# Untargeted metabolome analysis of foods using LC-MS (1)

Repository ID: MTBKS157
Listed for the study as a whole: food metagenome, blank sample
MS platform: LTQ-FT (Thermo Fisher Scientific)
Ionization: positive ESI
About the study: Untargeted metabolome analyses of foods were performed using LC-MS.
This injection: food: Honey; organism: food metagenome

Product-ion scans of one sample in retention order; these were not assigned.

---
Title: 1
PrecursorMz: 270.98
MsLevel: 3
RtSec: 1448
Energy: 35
mz: [127.098,134.868,144.833,153.071,163.138,176.954,181.248,192.911,199.165,217.021,223.114,235.267,241.104,253.038]
rel_int: [23,8,12,8,13,10,28,13,8,11,15,67,30,100]

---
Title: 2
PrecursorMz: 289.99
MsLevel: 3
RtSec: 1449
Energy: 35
mz: [126.966,127.935,163.674,198.780,218.203,229.405,242.088,244.266,247.439,272.191]
rel_int: [8,11,14,20,29,30,67,32,100,48]

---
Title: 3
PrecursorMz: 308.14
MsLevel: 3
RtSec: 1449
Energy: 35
mz: [161.197,164.077,198.973,200.005,218.288,226.201,229.986,234.214,242.264,261.993,271.999,278.385,290.160,291.313]
rel_int: [21,23,6,25,17,18,5,80,7,16,22,17,100,14]

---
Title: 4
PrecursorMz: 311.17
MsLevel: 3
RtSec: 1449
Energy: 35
mz: [166.026,167.080,179.115,265.289,283.107,293.133]
rel_int: [6,11,5,18,17,100]

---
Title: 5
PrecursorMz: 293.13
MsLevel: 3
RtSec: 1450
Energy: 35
mz: [103.947,119.642,121.029,166.199,167.191,192.119,193.071,245.127,247.139,265.232,275.087]
rel_int: [10,20,42,23,22,29,77,4,10,31,100]

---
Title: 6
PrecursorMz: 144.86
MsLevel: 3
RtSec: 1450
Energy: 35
mz: [69.125,70.986,80.847,84.853,98.856,109.193,124.907,127.019]
rel_int: [4,16,4,15,36,14,17,100]

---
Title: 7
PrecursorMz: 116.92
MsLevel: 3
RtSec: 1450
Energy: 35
mz: [68.927,70.937,73.024,98.955]
rel_int: [31,10,9,100]

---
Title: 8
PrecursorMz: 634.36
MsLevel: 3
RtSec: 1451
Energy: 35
mz: [292.263,310.232,406.272,436.265,454.315,472.311,568.228,598.266,616.270]
rel_int: [20,23,9,9,10,100,18,20,46]

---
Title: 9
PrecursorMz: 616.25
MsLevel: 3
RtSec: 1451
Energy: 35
mz: [310.202,322.033,383.963,388.469,435.856,436.504,454.265,532.058,544.143,550.048,550.692,568.363,580.188,598.442]
rel_int: [7,8,13,7,26,8,96,18,20,45,35,28,100,97]

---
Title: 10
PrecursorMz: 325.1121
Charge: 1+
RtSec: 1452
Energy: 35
mz: [144.851,162.911,252.971,258.870,268.187,269.297,271.049,288.825,307.089]
rel_int: [5,11,6,12,9,5,23,100,11]

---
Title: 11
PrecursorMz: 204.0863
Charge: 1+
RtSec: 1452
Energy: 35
mz: [95.927,113.973,125.943,138.026,143.994,145.001,149.934,155.965,167.931,185.965]
rel_int: [13,60,28,28,13,5,9,17,100,41]

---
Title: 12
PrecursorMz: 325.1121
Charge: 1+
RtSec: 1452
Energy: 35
mz: [145.937,162.907,163.958,254.082,259.850,269.328,271.946,289.782,307.995]
rel_int: [5,8,5,10,14,6,32,100,24]

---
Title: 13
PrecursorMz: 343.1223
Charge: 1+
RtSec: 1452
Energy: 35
mz: [181.039,198.860,216.989,241.106,253.068,259.046,271.052,277.095,288.981,289.957,307.130,325.006,325.973,334.053]
rel_int: [12,21,7,7,15,22,26,6,60,14,37,100,45,7]

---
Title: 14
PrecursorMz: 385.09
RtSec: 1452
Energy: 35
mz: [258.957,276.953,294.991,307.052,325.007,337.009,349.053,367.091]
rel_int: [13,39,97,9,72,7,41,100]

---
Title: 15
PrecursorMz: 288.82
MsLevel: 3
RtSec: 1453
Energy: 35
mz: [84.985,129.077,162.933,171.120,175.259,224.809,229.100,240.994,243.883,245.174,246.059,253.062,260.912,270.892]
rel_int: [21,15,21,14,35,16,16,24,31,44,100,68,57,90]

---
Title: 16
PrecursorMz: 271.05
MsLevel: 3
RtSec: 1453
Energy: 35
mz: [98.922,124.950,127.047,144.921,172.756,180.908,201.041,206.905,215.132,217.137,225.208,235.028,241.027,253.070]
rel_int: [27,31,16,28,12,38,17,10,11,9,15,33,61,100]

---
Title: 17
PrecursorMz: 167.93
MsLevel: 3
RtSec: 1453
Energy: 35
mz: [109.920,121.964,125.997,127.029,138.071,140.069,150.025]
rel_int: [100,5,74,8,25,6,64]

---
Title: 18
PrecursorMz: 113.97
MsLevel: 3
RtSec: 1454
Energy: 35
mz: [95.959]
rel_int: [100]

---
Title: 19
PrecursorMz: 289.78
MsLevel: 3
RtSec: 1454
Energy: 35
mz: [200.072,244.451,246.351,261.238,262.153,272.145]
rel_int: [17,100,16,13,24,55]

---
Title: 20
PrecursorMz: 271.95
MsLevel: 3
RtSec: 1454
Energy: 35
mz: [112.073,118.113,126.943,141.715,145.975,164.122,173.004,178.985,194.099,228.125,230.321,241.762,242.710,253.963]
rel_int: [63,48,54,27,58,35,29,69,61,93,100,69,54,67]

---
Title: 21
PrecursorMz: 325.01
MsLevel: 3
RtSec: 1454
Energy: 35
mz: [162.890,199.240,204.706,252.481,271.080,276.994,279.049,281.316,283.143,297.119,307.382]
rel_int: [8,10,5,15,11,14,5,26,10,15,100]

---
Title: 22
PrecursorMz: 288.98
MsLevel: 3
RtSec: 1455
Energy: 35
mz: [194.744,222.765,252.778]
rel_int: [22,21,100]

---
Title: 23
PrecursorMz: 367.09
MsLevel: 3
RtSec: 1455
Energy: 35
mz: [258.839,277.092,306.981,331.066,336.979,349.086]
rel_int: [6,9,9,8,11,100]

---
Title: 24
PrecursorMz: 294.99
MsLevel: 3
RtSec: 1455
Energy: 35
mz: [132.175,204.965,234.963,265.199,276.994,285.601]
rel_int: [6,7,11,35,100,11]

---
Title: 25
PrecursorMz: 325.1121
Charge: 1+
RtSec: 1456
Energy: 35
mz: [144.858,162.808,252.990,258.754,268.155,269.207,270.983,288.264,288.904,306.985]
rel_int: [7,13,9,17,12,6,25,18,100,19]

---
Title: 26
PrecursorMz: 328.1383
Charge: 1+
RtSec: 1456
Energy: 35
mz: [310.173]
rel_int: [100]

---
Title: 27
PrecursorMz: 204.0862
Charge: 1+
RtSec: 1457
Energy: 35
mz: [95.962,113.933,125.955,138.027,143.971,145.018,149.957,156.003,167.904,186.014]
rel_int: [12,59,26,26,12,5,8,19,100,45]

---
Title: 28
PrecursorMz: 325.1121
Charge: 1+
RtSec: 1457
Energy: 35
mz: [164.003,212.069,234.264,259.736,268.252,269.197,270.269,272.003,280.252,289.295,289.995,308.135]
rel_int: [5,5,9,9,11,35,12,19,6,22,100,42]

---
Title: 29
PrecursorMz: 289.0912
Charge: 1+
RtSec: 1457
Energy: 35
mz: [126.979,145.077,168.994,180.972,210.966,223.083,224.972,229.013,241.037,243.083,253.018,261.049,271.080,280.043]
rel_int: [40,20,7,8,7,14,7,9,8,13,44,8,100,10]

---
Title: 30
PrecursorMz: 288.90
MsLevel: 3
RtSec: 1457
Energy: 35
mz: [126.975,147.160,163.030,173.079,207.072,211.208,218.028,218.976,241.287,244.297,245.348,252.944,261.212,270.891]
rel_int: [46,15,15,17,39,24,28,30,18,24,39,64,43,100]

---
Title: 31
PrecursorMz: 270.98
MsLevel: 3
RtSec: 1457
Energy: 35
mz: [97.012,111.194,126.963,145.032,148.853,162.765,181.040,193.207,194.886,211.130,235.109,241.089,243.027,253.032]
rel_int: [15,11,30,15,8,12,17,14,14,14,30,65,12,100]

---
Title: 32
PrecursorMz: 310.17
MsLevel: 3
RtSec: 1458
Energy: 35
mz: [166.129,178.087,264.151,282.110,292.137]
rel_int: [16,5,22,17,100]

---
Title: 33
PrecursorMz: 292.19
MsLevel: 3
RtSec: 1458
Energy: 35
mz: [120.110,166.154,192.079,196.237,198.202,220.287,244.164,246.232,274.103]
rel_int: [32,21,100,4,10,5,18,12,10]

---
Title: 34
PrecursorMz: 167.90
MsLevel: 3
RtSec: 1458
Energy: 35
mz: [109.969,125.159,125.965,127.018,137.414,138.033,149.936]
rel_int: [100,5,79,8,6,19,40]

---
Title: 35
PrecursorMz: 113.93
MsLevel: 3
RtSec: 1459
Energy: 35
mz: [95.948]
rel_int: [100]

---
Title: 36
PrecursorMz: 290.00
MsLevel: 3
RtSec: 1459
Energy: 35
mz: [177.899,191.037,200.442,208.896,216.180,219.866,230.202,245.236,246.267,247.342,254.158,260.132,262.237,272.165]
rel_int: [16,27,22,90,14,29,19,63,85,76,29,58,29,100]

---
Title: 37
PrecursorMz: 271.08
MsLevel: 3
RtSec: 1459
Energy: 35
mz: [96.997,122.921,127.015,164.709,166.847,168.920,181.035,201.267,211.151,213.286,223.167,235.002,241.110,253.141]
rel_int: [13,23,19,21,21,33,17,18,75,26,33,23,44,100]

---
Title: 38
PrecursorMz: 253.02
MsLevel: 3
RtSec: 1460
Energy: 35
mz: [135.072,144.961,147.631,179.007,194.995,205.079,206.986,217.201,222.948,225.142,235.148]
rel_int: [12,16,16,21,23,74,100,21,17,55,24]

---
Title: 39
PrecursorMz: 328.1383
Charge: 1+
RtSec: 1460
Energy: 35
mz: [310.156]
rel_int: [100]

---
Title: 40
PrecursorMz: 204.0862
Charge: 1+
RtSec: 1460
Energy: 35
mz: [95.919,113.944,125.991,137.957,144.018,144.934,150.025,156.030,167.993,186.043]
rel_int: [13,54,29,26,12,5,6,23,100,40]

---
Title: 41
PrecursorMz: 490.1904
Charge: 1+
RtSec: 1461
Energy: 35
mz: [310.176,472.273]
rel_int: [7,100]

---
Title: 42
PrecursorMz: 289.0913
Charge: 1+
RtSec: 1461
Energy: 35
mz: [127.028,145.016,161.116,168.869,175.212,193.009,211.069,223.036,225.028,229.214,240.879,243.150,252.970,271.063]
rel_int: [24,9,5,10,5,7,13,10,6,5,5,7,18,100]

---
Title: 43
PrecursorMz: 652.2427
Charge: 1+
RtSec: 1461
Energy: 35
mz: [472.190,490.102,616.261,634.230]
rel_int: [14,6,14,100]

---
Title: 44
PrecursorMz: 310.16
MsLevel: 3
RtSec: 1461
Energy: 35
mz: [120.063,166.031,178.119,264.121,282.103,292.134]
rel_int: [4,18,7,23,17,100]

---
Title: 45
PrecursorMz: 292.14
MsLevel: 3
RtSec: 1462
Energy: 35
mz: [111.678,120.037,166.056,175.930,179.959,192.136,216.458,232.122,244.164,246.188,262.172,264.011,274.187]
rel_int: [7,43,6,4,16,100,9,7,42,39,14,35,49]

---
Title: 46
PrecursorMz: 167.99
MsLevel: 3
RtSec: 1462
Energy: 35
mz: [97.942,110.012,121.949,125.982,127.021,137.963,140.057,149.986]
rel_int: [5,100,10,57,10,20,6,59]

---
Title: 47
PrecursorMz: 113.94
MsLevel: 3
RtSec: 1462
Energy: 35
mz: [95.876]
rel_int: [100]

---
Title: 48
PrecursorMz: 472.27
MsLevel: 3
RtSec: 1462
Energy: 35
mz: [244.360,264.329,292.133,310.151,406.301,436.347,454.306]
rel_int: [5,5,53,100,11,10,26]

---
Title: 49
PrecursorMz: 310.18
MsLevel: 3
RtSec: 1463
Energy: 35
mz: [166.067,177.864,243.994,264.125,282.155,292.195]
rel_int: [11,8,5,10,19,100]

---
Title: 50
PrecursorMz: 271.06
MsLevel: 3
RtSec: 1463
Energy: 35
mz: [84.946,119.119,127.081,139.003,193.195,207.093,210.913,213.191,214.905,223.111,225.105,234.917,240.990,253.001]
rel_int: [9,17,11,17,38,11,23,12,12,18,31,16,25,100]

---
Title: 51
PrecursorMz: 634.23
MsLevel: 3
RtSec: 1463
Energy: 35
mz: [244.310,292.181,310.160,406.376,436.230,454.272,472.227,568.283,580.385,598.273,616.331]
rel_int: [5,35,39,5,9,20,100,12,6,23,55]

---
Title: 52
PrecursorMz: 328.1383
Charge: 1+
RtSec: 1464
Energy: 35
mz: [310.144]
rel_int: [100]

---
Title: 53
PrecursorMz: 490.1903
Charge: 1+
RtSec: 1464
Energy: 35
mz: [310.232,472.207]
rel_int: [6,100]

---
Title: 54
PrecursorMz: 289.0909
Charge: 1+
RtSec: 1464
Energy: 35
mz: [126.973,145.089,160.944,193.040,200.825,207.994,213.235,223.022,229.128,243.012,253.151,261.018,270.961,280.017]
rel_int: [30,13,6,7,6,9,6,7,7,18,30,20,100,7]

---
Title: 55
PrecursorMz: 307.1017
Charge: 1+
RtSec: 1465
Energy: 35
mz: [162.897,217.132,229.034,243.102,247.194,259.084,260.851,271.029,275.749,277.183,279.153,288.193,289.008,298.184]
rel_int: [17,21,24,12,10,14,12,37,11,16,28,29,100,11]

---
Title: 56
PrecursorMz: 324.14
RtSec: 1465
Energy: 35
mz: [202.223,224.257,232.068,234.176,244.242,246.026,250.147,262.190,264.229,268.170,278.171,288.198,294.213,306.153]
rel_int: [6,8,6,9,15,28,32,6,12,100,12,47,6,69]

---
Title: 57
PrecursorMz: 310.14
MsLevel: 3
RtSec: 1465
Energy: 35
mz: [166.040,178.098,264.221,282.109,292.183]
rel_int: [18,6,18,17,100]

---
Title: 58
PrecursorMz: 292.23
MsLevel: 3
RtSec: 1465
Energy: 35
mz: [120.043,146.168,166.052,176.035,192.436,198.026,209.800,226.971,228.141,244.152,246.141,264.274,274.235]
rel_int: [29,15,5,8,37,23,17,17,15,100,28,33,22]

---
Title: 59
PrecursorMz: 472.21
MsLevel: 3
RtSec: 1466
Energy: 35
mz: [292.138,310.229,406.330,436.317,454.329]
rel_int: [43,100,21,11,29]

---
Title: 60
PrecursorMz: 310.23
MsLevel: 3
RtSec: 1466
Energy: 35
mz: [119.972,166.135,178.047,264.248,282.158,292.149]
rel_int: [7,21,7,28,26,100]

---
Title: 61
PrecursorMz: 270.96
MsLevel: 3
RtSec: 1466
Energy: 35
mz: [108.893,125.019,135.069,164.252,168.924,173.094,185.131,193.047,207.154,217.252,228.161,235.078,253.195]
rel_int: [48,88,100,22,71,29,84,20,47,21,58,56,91]

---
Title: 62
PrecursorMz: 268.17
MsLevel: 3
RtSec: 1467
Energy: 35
mz: [212.113,252.163]
rel_int: [100,11]

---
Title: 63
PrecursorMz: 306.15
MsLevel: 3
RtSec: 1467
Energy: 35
mz: [232.130,244.081,245.996,260.052,262.156,264.030,278.132,288.256]
rel_int: [6,18,6,6,19,11,4,100]

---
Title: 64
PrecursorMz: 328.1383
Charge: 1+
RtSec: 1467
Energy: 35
mz: [311.081]
rel_int: [100]

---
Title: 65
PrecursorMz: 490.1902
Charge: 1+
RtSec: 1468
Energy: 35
mz: [310.180,472.208]
rel_int: [9,100]

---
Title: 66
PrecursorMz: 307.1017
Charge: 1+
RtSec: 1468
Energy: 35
mz: [127.004,144.958,162.867,198.970,229.022,240.984,243.039,253.290,261.053,271.141,279.040,288.324,288.971]
rel_int: [7,22,5,6,7,9,9,6,17,44,5,6,100]

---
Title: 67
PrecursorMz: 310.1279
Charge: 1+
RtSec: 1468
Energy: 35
mz: [120.019,166.030,178.090,264.232,282.199,292.195]
rel_int: [5,21,9,23,18,100]

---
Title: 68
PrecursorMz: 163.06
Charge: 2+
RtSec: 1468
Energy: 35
mz: [114.953,116.951,126.968,135.034,144.895]
rel_int: [15,91,15,5,100]

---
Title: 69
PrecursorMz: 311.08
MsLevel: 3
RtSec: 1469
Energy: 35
mz: [166.034,167.022,265.212,283.175,293.161]
rel_int: [7,11,17,17,100]

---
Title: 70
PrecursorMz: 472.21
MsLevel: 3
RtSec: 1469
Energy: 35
mz: [292.155,310.192,406.167,436.322,454.152]
rel_int: [36,100,11,5,26]

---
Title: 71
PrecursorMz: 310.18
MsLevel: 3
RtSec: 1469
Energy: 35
mz: [232.272,239.180,246.141,264.170,282.266,292.051]
rel_int: [40,16,22,63,21,100]

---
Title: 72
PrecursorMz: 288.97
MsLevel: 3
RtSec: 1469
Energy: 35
mz: [114.588,143.168,178.991,186.908,199.083,206.991,217.190,228.885,231.127,259.117,260.887,271.263]
rel_int: [13,11,18,14,29,12,50,22,28,39,46,100]

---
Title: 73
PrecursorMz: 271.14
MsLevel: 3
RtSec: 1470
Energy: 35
mz: [145.178,148.950,169.212,179.059,207.151,211.169,241.312,243.142,253.334]
rel_int: [32,70,45,15,34,48,13,55,100]

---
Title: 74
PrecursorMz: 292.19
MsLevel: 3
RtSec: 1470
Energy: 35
mz: [96.978,143.056,198.087,216.112,226.034,227.172,228.020,244.080,246.173,274.245]
rel_int: [5,6,7,13,7,4,4,100,44,6]

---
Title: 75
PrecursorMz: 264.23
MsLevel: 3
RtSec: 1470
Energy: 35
mz: [119.977,132.094,134.136,144.010,156.019,168.022,174.075,182.079,186.202,187.008,204.215,210.215,228.155,246.240]
rel_int: [30,55,19,89,32,40,21,19,61,17,23,20,75,100]

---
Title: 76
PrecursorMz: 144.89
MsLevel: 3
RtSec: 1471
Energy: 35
mz: [70.848,82.898,85.087,98.802,101.104,103.947,109.077,114.915,117.236,126.833]
rel_int: [11,8,35,45,14,54,67,37,27,100]

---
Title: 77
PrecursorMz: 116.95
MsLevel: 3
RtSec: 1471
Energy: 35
mz: [68.959,70.605,72.921,98.899]
rel_int: [31,6,7,100]

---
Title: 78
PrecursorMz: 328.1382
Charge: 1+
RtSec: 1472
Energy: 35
mz: [311.131]
rel_int: [100]

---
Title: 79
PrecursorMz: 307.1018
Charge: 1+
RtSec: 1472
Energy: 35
mz: [126.960,144.936,162.865,180.884,198.944,228.934,243.207,253.054,261.052,271.125,289.006]
rel_int: [6,17,8,4,7,4,5,5,11,31,100]

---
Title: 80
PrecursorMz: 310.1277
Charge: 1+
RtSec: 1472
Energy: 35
mz: [119.981,166.059,178.016,264.191,282.104,292.198]
rel_int: [5,18,8,21,14,100]

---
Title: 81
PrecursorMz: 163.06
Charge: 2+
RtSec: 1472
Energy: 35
mz: [84.823,106.898,114.896,116.886,126.843,135.017,144.851]
rel_int: [8,5,5,58,20,11,100]

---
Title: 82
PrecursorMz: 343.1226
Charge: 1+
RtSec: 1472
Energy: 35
mz: [181.066,198.982,216.919,229.103,246.958,253.025,259.183,265.043,271.055,288.971,289.973,307.114,325.144,325.971]
rel_int: [9,22,13,7,7,23,27,9,40,62,16,42,100,55]

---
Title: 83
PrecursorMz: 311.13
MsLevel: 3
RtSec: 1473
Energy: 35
mz: [166.027,167.038,179.041,265.220,283.154,292.304,293.245]
rel_int: [6,10,5,23,16,8,100]

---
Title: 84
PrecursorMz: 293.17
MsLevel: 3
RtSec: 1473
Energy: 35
mz: [120.023,144.006,192.422,193.126,210.154,245.058,247.071,262.768,265.305]
rel_int: [50,17,69,94,39,8,94,17,100]

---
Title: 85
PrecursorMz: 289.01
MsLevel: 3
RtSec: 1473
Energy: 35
mz: [96.953,116.775,124.637,159.947,183.172,210.797,213.184,225.225,241.239,247.260,253.016,259.266,261.014,271.004]
rel_int: [6,10,6,8,5,16,7,9,19,18,12,18,45,100]

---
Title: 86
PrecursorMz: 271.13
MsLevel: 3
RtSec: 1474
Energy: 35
mz: [143.062,173.034,204.916,224.635,243.392,253.225]
rel_int: [41,40,24,100,27,51]

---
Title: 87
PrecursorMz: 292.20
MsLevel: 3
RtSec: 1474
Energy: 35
mz: [96.921,120.005,197.992,216.049,226.136,227.090,244.153,246.179]
rel_int: [6,6,10,21,4,6,100,42]

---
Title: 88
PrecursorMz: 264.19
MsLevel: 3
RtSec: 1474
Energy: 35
mz: [119.975,131.915,134.065,144.084,156.151,162.152,168.198,174.037,186.223,204.180,210.003,217.110,228.165,246.195]
rel_int: [28,44,15,46,20,18,33,17,33,18,28,15,45,100]

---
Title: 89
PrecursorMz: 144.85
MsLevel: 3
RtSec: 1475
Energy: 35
mz: [70.545,85.076,87.273,96.986,99.138,109.193,126.403,127.074]
rel_int: [19,100,10,14,30,9,45,37]

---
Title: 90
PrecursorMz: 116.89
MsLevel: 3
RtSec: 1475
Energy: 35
mz: [68.879,70.782,81.024,98.911]
rel_int: [28,23,11,100]

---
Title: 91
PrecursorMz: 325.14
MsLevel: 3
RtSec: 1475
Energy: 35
mz: [132.117,142.983,153.056,162.958,199.009,217.064,235.041,241.110,270.717,276.641,279.104,289.264,295.262,307.248]
rel_int: [12,11,16,10,9,11,7,22,9,9,11,10,20,100]
